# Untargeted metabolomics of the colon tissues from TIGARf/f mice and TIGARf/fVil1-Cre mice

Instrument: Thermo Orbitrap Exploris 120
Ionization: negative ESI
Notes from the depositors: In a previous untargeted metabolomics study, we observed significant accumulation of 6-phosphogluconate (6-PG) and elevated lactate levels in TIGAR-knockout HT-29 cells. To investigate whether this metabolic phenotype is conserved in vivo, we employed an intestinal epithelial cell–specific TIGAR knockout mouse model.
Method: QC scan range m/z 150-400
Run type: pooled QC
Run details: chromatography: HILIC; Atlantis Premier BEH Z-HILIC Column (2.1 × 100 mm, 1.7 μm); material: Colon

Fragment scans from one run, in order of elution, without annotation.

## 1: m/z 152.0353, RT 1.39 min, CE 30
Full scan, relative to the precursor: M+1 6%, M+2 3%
abundant:
60.3433

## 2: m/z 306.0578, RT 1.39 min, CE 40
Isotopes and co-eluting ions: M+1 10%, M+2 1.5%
low abundance:
61.9885 / 68.0118 / 109.1237 / 202.9775 / 203.0514 / 219.0801 / 288.0790 / 290.2784
abundant:
201.0717 / 202.0788 / 203.0873

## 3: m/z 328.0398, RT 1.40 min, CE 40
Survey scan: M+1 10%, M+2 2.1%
low abundance:
110.0244 / 136.9797 / 200.0567 / 202.9781 / 243.0617
less abundant:
61.9883
abundant:
126.9762 / 201.0710 / 202.0788 / 203.0866

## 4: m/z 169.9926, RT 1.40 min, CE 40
abundant:
85.0044 / 88.7223

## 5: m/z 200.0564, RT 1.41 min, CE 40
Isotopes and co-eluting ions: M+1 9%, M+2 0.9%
low abundance:
82.8577 / 82.8997 / 85.3754 / 92.8006 / 94.3303 / 130.6606
abundant:
59.0140

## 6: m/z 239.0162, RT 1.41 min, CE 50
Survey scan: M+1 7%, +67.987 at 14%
low abundance:
134.0238 / 203.0528 / 223.0287
less abundant:
157.0133 / 201.0719
abundant:
202.0788 / 203.0872

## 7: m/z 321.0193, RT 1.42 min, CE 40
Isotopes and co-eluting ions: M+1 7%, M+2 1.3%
low abundance:
134.0234
less abundant:
201.0719 / 239.0166
abundant:
157.0134 / 202.0788 / 203.0868

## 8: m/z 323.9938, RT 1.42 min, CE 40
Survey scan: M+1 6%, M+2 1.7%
less abundant:
157.0130 / 241.9906
abundant:
61.9883 / 201.0715 / 202.0788 / 203.0869

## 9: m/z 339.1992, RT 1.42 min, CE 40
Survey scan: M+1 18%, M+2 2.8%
less abundant:
183.0123
abundant:
201.0713 / 202.0788 / 203.0871 / 339.1997

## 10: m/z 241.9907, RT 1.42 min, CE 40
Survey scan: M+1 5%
low abundance:
181.1612 / 225.1514
less abundant:
61.9883
abundant:
201.0718 / 202.0788 / 203.0872

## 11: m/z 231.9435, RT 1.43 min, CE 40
less abundant:
146.9665
abundant:
61.9884 / 201.0715 / 202.0788 / 203.0872

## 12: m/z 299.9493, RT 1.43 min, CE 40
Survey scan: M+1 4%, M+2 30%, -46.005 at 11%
low abundance:
119.9473 / 157.0130
less abundant:
61.9885 / 201.0718
abundant:
202.0788 / 203.0869

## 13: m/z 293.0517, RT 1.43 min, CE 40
low abundance:
96.9601 / 135.0314 / 220.1476 / 221.1557 / 236.1059
abundant:
201.0711 / 202.0788 / 203.0870

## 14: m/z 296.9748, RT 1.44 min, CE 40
low abundance:
117.0460 / 202.0534 / 202.9784 / 214.9728
less abundant:
157.0137
abundant:
201.0722 / 202.0788 / 203.0872

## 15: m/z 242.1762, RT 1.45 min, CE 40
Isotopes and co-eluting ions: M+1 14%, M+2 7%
low abundance:
61.9884 / 181.1596 / 242.1768
abundant:
201.0715 / 202.0788 / 203.0871

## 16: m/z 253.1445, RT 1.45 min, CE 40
low abundance:
115.9748 / 202.0559 / 202.9766
less abundant:
201.0718 / 209.1544
abundant:
202.0788 / 203.0872

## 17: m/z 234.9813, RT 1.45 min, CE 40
less abundant:
168.9897 / 234.9803
abundant:
59.0139 / 201.0710 / 202.0788 / 203.0872

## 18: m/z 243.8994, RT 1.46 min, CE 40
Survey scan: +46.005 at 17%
low abundance:
197.9056 / 202.1143 / 202.9777 / 215.2422 / 243.9001
abundant:
61.9883 / 201.0713 / 202.0788 / 203.0867

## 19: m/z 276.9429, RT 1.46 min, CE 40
low abundance:
171.0482 / 194.9402 / 202.9788
less abundant:
176.9296
abundant:
201.0715 / 202.0788 / 203.0871

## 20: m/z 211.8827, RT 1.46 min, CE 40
low abundance:
61.9890 / 63.9626 / 64.9705 / 141.0013
less abundant:
126.9051
abundant:
201.0712 / 202.0788 / 203.0874

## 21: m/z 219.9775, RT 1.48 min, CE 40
abundant:
61.9884 / 201.0713 / 202.0788 / 203.0871

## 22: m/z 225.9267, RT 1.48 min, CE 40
low abundance:
58.0189 / 110.0746 / 143.9907 / 168.2014 / 172.0115 / 172.9538 / 177.8978 / 225.9266
abundant:
61.9883 / 201.0718 / 202.0788 / 203.0867

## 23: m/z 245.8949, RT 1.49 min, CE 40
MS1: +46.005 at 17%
low abundance:
98.8812 / 202.0555 / 245.8946
less abundant:
61.9883 / 201.0721
abundant:
202.0788 / 203.0869

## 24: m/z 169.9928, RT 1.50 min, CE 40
abundant:
51.3411 / 64.0322 / 81.3555 / 118.2491

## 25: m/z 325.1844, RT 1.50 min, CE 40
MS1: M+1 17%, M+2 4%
low abundance:
183.1490 / 202.9779
less abundant:
183.0119
abundant:
201.0715 / 202.0788 / 203.0867 / 325.1847

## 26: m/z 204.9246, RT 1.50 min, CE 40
low abundance:
119.9472
less abundant:
61.9883
abundant:
201.0718 / 202.0788 / 203.0870

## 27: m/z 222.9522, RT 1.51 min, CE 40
low abundance:
74.9909 / 126.0097 / 149.0100 / 202.0535 / 206.0120
less abundant:
61.9884 / 141.0173 / 180.0322 / 201.0712
abundant:
59.0139 / 202.0788 / 203.0869

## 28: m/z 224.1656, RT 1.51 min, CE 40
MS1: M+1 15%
low abundance:
202.1029 / 203.0517
less abundant:
224.1656
abundant:
201.0712 / 202.0788 / 203.0872

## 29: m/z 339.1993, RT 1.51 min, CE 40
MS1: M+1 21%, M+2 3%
low abundance:
202.9783
less abundant:
183.0122
abundant:
201.0719 / 202.0788 / 203.0872 / 339.2008

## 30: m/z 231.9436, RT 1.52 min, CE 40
less abundant:
146.9663 / 201.0721
abundant:
61.9884 / 202.0788 / 203.0871
